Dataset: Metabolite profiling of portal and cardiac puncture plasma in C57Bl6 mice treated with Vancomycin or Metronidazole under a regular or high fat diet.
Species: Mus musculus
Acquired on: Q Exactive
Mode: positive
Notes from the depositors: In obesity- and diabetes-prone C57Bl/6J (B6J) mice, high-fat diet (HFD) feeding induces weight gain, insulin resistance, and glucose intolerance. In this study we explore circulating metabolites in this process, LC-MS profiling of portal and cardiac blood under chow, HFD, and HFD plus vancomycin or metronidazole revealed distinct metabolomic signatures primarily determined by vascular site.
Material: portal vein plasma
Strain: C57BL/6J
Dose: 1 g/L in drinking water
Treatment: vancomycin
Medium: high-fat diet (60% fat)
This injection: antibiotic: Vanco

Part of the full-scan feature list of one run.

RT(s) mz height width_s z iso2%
532 240.179 2.8e5 37 - -
532 75.099 5.7e5 9 - -
532 239.062 2.3e5 3 - -
533 189.086 3.4e5 5 - -
533 164.118 7.3e5 5 - -
533 114.066 1.9e5 3 - -
533 185.097 1.8e5 4 - -
533 200.067 3.1e5 4 - -
533 125.020 1.9e5 2 - -
533 639.891 1.7e5 2 - -
534 323.215 1.8e6 3 1 -
534 163.109 2.5e6 5 - -
534 102.127 2.5e6 2 - -
534 184.093 2.3e6 5 - -
534 248.147 1.9e6 6 1 -
534 122.546 4.8e5 7 - -
534 102.033 6.0e5 5 - -
534 345.197 5.0e5 2 - -
534 159.974 2.0e5 3 - -
534 639.909 1.9e5 2 - -
535 628.377 1.8e6 9 - -
535 126.989 3.7e5 14 - -
535 273.952 2.5e5 7 - -
535 128.070 1.9e5 9 - -
535 141.065 1.2e6 6 1 -
535 103.038 1.8e5 4 - -
535 111.038 8.7e5 5 - -
535 142.025 5.0e5 12 - -
535 232.118 1.7e5 2 - -
536 255.942 2.5e5 8 - -
536 90.525 1.9e5 4 - -
536 628.879 9.8e5 10 2 -
536 170.957 1.7e5 8 - -
536 84.959 1.4e6 5 - -
536 129.978 2.4e5 12 - -
536 171.005 2.0e5 8 - -
537 143.996 2.0e6 10 - -
537 193.973 4.2e5 13 - -
537 279.157 1.6e5 2 - -
537 152.946 4.9e5 14 - -
537 114.091 1.9e5 8 - -
537 118.085 1.1e6 2 - -
537 103.130 2.1e5 8 - -
537 185.022 1.1e6 9 - -
537 584.854 1.7e5 2 - -
538 243.181 7.7e5 4 2 -
538 176.163 8.8e5 4 1 -
538 168.015 5.0e5 11 - -
538 100.111 2.4e5 9 - -
539 341.288 7.0e5 3 1 -
539 606.867 2.7e5 7 - -
540 173.077 3.3e5 8 - -
540 196.153 1.8e5 7 - -
540 102.127 2.6e6 5 - -
540 208.038 1.0e6 7 1 -
540 127.122 7.1e5 2 - -
541 650.390 1.4e6 9 2 -
541 127.122 1.4e6 2 - -
541 104.106 5.6e5 5 - -
541 606.365 4.3e5 7 - -
542 84.080 2.3e5 5 - -
542 102.127 2.4e6 6 - -
543 127.122 1.5e6 3 1 -
543 156.041 1.5e6 8 - -
544 244.200 2.9e5 2 - -
544 273.119 1.1e6 4 - -
544 80.024 1.9e5 2 - -
545 81.017 3.2e5 50 - -
545 202.037 2.5e5 2 - -
545 330.145 2.0e5 2 - -
545 119.083 2.9e6 5 1 -
545 374.223 3.3e5 3 - -
545 258.142 3.0e5 4 - -
546 491.302 5.2e5 2 - -
546 639.914 2.2e5 2 - -
546 191.174 2.0e5 2 - -
546 115.122 1.8e5 5 - -
547 294.211 5.7e5 3 - -
547 277.204 2.2e5 4 - -
547 159.977 1.8e5 4 - -
547 628.377 4.8e5 9 2 -
548 173.091 2.5e5 3 - -
548 276.201 1.9e6 4 - -
548 126.054 2.2e5 77 - -
549 672.403 9.6e5 9 1 -
549 145.169 3.1e5 148 - -
549 239.147 2.1e5 219 - -
550 159.123 1.3e6 4 1 -
550 672.905 7.1e5 7 1 -
550 141.113 2.6e5 4 - -
550 161.139 1.0e6 1 - -
550 102.127 2.5e6 21 - -
551 75.099 5.4e5 5 - -
551 278.216 4.4e5 5 1 -
551 173.077 3.0e5 10 - -
551 243.181 2.3e5 4 2 -
551 162.111 2.5e6 12 - -
551 204.122 2.8e5 31 - -
552 157.169 2.4e5 3 - -
552 84.959 6.9e5 3 - -
553 229.117 2.8e5 6 - -
555 241.029 5.3e5 5 1 11
555 217.153 2.7e5 4 1 -
555 276.099 1.6e5 5 1 -
555 174.134 2.3e5 5 1 -
556 112.086 1.4e6 2 1 -
556 140.603 1.9e5 3 - -
556 396.280 1.7e5 3 - -
557 140.606 8.9e5 3 - -
557 279.202 5.9e5 4 1 -
557 110.581 2.0e5 3 - -
557 112.086 1.6e6 3 - -
557 694.415 7.6e5 9 - -
557 371.210 1.8e5 3 - -
558 349.228 1.2e6 3 1 -
558 84.959 5.0e5 4 - -
558 158.091 1.9e5 5 - -
558 694.917 5.8e5 9 1 -
558 176.115 1.0e6 5 1 -
558 197.100 9.8e5 4 - -
558 130.097 3.3e5 5 1 -
558 468.956 3.2e5 6 3 -
558 287.140 1.3e6 4 1 -
558 75.099 4.9e5 5 - -
559 695.418 2.4e5 9 - -
559 189.133 3.0e5 4 - -
560 110.071 8.5e5 3 - -
560 240.027 2.2e5 6 - -
561 178.058 1.6e6 5 1 -
561 157.073 2.5e5 6 - -
561 111.055 2.2e5 7 - -
561 322.152 2.0e5 5 - -
561 245.074 3.5e5 132 - -
563 148.042 2.3e6 4 1 4
563 716.930 3.9e5 9 - -
563 672.905 2.7e5 11 - -
564 116.070 1.4e6 2 - -
564 716.428 5.1e5 9 - -
564 84.959 4.2e5 3 - -
565 167.012 2.6e6 4 - -
565 116.070 2.4e6 2 1 -
565 212.102 5.7e5 4 1 -
565 717.431 1.8e5 9 - -
565 115.086 7.7e5 4 1 -
565 483.631 4.8e5 8 3 -
565 155.078 2.9e5 6 - -
567 84.959 3.8e5 10 - -
568 145.133 2.8e5 4 1 -
568 130.085 7.4e5 1 - -
568 163.143 3.9e5 4 1 -
568 89.107 1.3e6 2 1 -
568 72.080 9.1e5 3 1 -
569 84.080 7.8e5 1 - -
570 221.148 2.7e5 3 - -
570 116.070 2.6e6 3 - -
570 115.086 7.9e5 3 1 -
570 132.076 4.5e5 8 - -
570 291.010 1.9e5 5 - -
571 694.415 4.3e5 7 1 -
571 104.106 2.4e5 5 - -
571 118.064 2.0e5 143 - -
571 498.975 2.1e5 9 - -
571 185.068 4.0e5 6 - -
572 231.064 5.6e5 5 1 -
572 738.442 3.0e5 8 1 -
572 101.107 2.6e5 4 - -
572 102.127 2.9e6 4 - -
572 84.080 2.9e6 4 1 -
572 129.101 2.8e6 4 1 -
572 125.985 1.9e6 3 - -
572 148.109 1.5e6 4 1 -
572 191.076 7.5e5 5 1 -
572 498.307 5.5e5 8 - -
572 111.038 4.6e5 1 - -
572 293.216 2.5e5 3 - -
572 122.546 2.5e5 1 - -
572 359.161 1.9e5 3 - -
572 738.943 3.0e5 6 - -
572 104.106 2.2e5 24 - -
573 100.075 2.1e5 41 - -
573 204.133 8.9e5 5 - -
573 147.107 9.0e5 2 - -
573 170.091 4.8e5 7 1 -
573 226.115 3.8e5 4 - -
574 498.641 3.8e5 9 - -
574 135.101 3.2e5 173 - -
574 205.153 2.0e5 3 - -
574 248.111 2.1e5 4 - -
574 128.070 1.9e5 42 - -
575 217.153 2.2e5 4 - -
575 125.985 1.8e6 5 - -
575 102.127 2.3e6 10 - -
575 188.127 1.7e6 7 - -
575 163.132 7.4e5 87 - -
576 203.138 2.3e5 4 1 29
577 716.428 2.3e5 12 2 -
577 84.959 3.0e5 16 - -
579 75.099 4.7e5 2 - -
579 109.075 2.1e5 4 1 -
580 512.982 4.6e5 9 3 -
581 144.101 1.4e6 4 1 -
581 122.071 4.6e5 3 - -
583 118.085 9.7e5 2 - -
583 75.099 5.0e5 3 - -
584 125.985 1.5e6 13 - -
585 167.012 1.6e6 1 - -
585 118.085 8.8e5 2 - -
586 102.127 2.3e6 13 - -
586 167.012 1.6e6 1 - -
587 527.658 4.3e5 9 1 -
587 167.012 1.5e6 1 - -
588 527.992 3.3e5 9 1 -
588 174.159 2.9e5 6 - -
588 118.085 8.0e5 2 - -
588 435.110 1.7e5 3 1 -
589 167.012 1.5e6 2 - -
589 148.042 7.5e5 4 1 5
589 413.128 2.8e5 4 1 -
589 528.326 1.7e5 7 - -
591 118.085 7.2e5 34 - -
591 204.146 1.9e5 5 1 -
591 167.012 1.4e6 5 - -
593 276.153 2.7e5 6 1 -
593 100.075 2.0e5 88 - -
594 513.317 2.0e5 11 - -
595 125.985 1.3e6 6 - -
595 170.091 1.3e6 1 - -
595 84.959 2.6e5 3 - -
595 75.099 4.9e5 5 - -
595 227.112 5.2e5 5 1 -
595 542.333 3.1e5 8 3 -
596 102.127 2.2e6 6 - -
596 241.153 9.2e5 10 1 -
597 143.996 3.8e5 6 - -
598 167.012 1.3e6 6 - -
599 124.086 1.9e5 3 - -
600 84.959 2.6e5 74 - -
601 192.073 2.1e5 7 - -
602 527.658 2.3e5 11 1 -
603 102.127 2.1e6 2 - -
603 75.100 4.9e5 2 - -
603 557.007 2.1e5 9 3 -
604 125.985 1.1e6 7 - -
608 161.127 4.9e5 5 1 2
610 102.127 2.2e6 14 1 -
610 167.012 1.2e6 5 - -
610 128.070 1.6e5 15 - -
611 357.210 2.3e5 6 1 -
612 81.017 2.1e5 246 - -
612 167.012 1.1e6 2 - -
613 125.985 1.0e6 1 - -
613 542.333 1.7e5 10 - -
613 146.979 3.4e5 28 - -
613 231.169 2.4e5 4 - -
614 125.985 1.1e6 3 - -
614 177.122 3.3e5 7 1 -
617 75.099 4.7e5 4 - -
617 144.981 4.9e5 28 - -
619 188.114 2.2e5 4 2 -
621 102.127 2.2e6 4 - -
621 125.985 1.1e6 6 - -
623 113.107 3.9e5 3 - -
624 102.127 2.0e6 1 - -
624 75.100 4.4e5 1 - -
626 171.185 5.9e5 7 - -
626 198.123 1.8e5 4 - -
627 167.012 9.9e5 3 - -
628 125.985 9.7e5 3 - -
630 125.985 1.0e6 3 - -
630 102.127 2.1e6 5 - -
631 75.099 4.8e5 9 - -
632 139.122 2.4e5 2 - -
633 102.127 2.2e6 6 - -
634 125.985 9.5e5 4 - -
634 104.106 2.6e5 2 - -
636 104.106 3.6e5 2 1 -
637 104.106 3.6e5 3 - -
637 296.064 2.3e5 3 1 -
637 241.128 2.2e6 4 1 1
637 170.091 2.3e5 6 1 -
638 121.068 3.6e5 4 - -
638 176.127 1.7e5 5 - -
639 171.185 5.7e5 39 - -
640 125.985 9.9e5 4 - -
641 102.127 2.0e6 2 - -
641 167.012 9.9e5 13 - -
641 260.195 2.7e5 4 1 -
641 125.986 9.2e5 1 - -
642 126.054 1.9e5 53 - -
643 75.100 4.4e5 2 - -
643 125.986 9.4e5 2 - -
644 102.127 2.1e6 8 - -
645 167.012 8.3e5 1 - -
647 167.012 8.7e5 1 - -
648 125.986 9.0e5 5 - -
648 75.099 4.8e5 7 - -
650 125.985 9.0e5 1 - -
651 125.985 9.7e5 2 - -
652 167.012 8.6e5 6 - -
653 125.985 8.8e5 3 - -
653 143.153 3.3e5 20 - -
655 123.593 3.4e5 2 - -
655 125.985 8.9e5 2 - -
656 246.179 1.9e6 5 1 -
656 167.012 9.1e5 3 - -
656 123.593 4.8e5 1 - -
657 123.593 4.4e5 2 - -
657 139.122 2.6e5 269 - -
657 102.127 2.1e6 10 - -
659 205.153 4.4e5 5 1 -
659 167.012 8.3e5 1 - -
661 125.985 8.9e5 2 - -
661 167.012 8.1e5 8 - -
662 75.099 4.8e5 7 - -
665 484.273 1.7e5 6 1 -
665 125.985 8.7e5 3 - -
666 242.640 2.0e6 6 2 -
669 143.153 3.4e5 13 - -
670 167.012 8.3e5 5 - -
670 75.099 5.1e5 7 - -
672 125.985 8.8e5 4 - -
673 125.985 8.1e5 2 - -
675 125.985 8.4e5 2 - -
677 167.012 8.6e5 9 - -
677 129.101 8.5e5 6 - -
677 102.127 2.0e6 9 - -
679 125.985 8.7e5 1 - -
679 75.099 4.5e5 4 - -
680 84.959 1.8e5 172 - -
680 214.646 4.6e5 5 1 -
680 125.985 8.7e5 3 - -
680 130.086 3.5e5 6 1 -
681 167.012 7.8e5 2 - -
682 141.958 1.5e6 6 - -
682 144.981 6.3e5 30 - -
682 146.979 3.8e5 45 1 -
684 125.985 8.6e5 2 - -
685 125.985 8.7e5 2 - -
687 102.127 2.0e6 14 - -
687 167.012 8.3e5 15 - -
687 141.958 1.9e6 11 1 4
687 159.968 8.3e5 18 1 5
687 180.989 2.2e5 11 - -
687 186.980 2.1e5 16 - -
687 224.010 2.1e5 7 1 39
688 125.985 8.1e5 2 - -
689 75.099 4.4e5 1 - -
691 357.247 7.4e5 5 1 3
692 125.985 8.4e5 4 - -
692 179.127 2.0e6 6 2 -
693 75.100 4.0e5 1 - -
694 125.985 8.0e5 2 - -
697 128.070 1.7e5 61 - -
698 125.986 8.4e5 5 - -
698 143.153 3.3e5 11 - -
699 167.012 7.7e5 3 - -
700 125.985 8.0e5 3 - -
700 102.127 2.0e6 2 - -
700 171.185 5.8e5 50 - -
700 118.064 1.9e5 39 - -
701 167.012 7.3e5 2 - -
701 240.179 2.4e5 386 - -
703 143.153 3.0e5 3 - -
703 102.127 1.9e6 4 - -
703 167.012 6.9e5 1 - -
704 167.012 7.1e5 1 - -
706 125.986 8.2e5 3 - -
706 143.153 3.2e5 29 - -
706 102.127 1.9e6 3 - -
707 185.127 4.1e5 6 - -
708 125.986 7.9e5 2 - -
709 102.127 1.9e6 2 - -
709 167.012 7.4e5 5 - -
711 75.099 3.7e5 2 - -
712 102.127 1.9e6 3 - -
712 125.986 8.0e5 3 - -
712 167.012 7.2e5 5 - -
714 102.127 1.8e6 2 - -
714 125.986 7.8e5 2 - -
716 125.985 8.2e5 1 - -
716 75.099 4.4e5 3 - -
717 146.164 2.5e6 125 - -
717 125.985 8.0e5 1 - -
717 167.012 7.9e5 3 - -
718 75.099 4.5e5 1 - -
718 125.985 7.6e5 2 - -
720 102.127 1.9e6 19 - -
720 167.012 8.1e5 7 - -
721 125.985 7.9e5 3 - -
722 75.099 4.4e5 4 - -
724 125.985 8.4e5 8 - -
726 167.012 7.4e5 7 - -
729 147.168 2.1e5 94 - -
731 135.101 2.5e5 31 - -
733 167.012 7.0e5 2 - -
733 126.054 2.2e5 58 - -
733 100.075 1.9e5 67 - -
734 102.127 1.8e6 2 - -
734 125.986 7.2e5 2 - -
734 171.185 4.9e5 6 - -
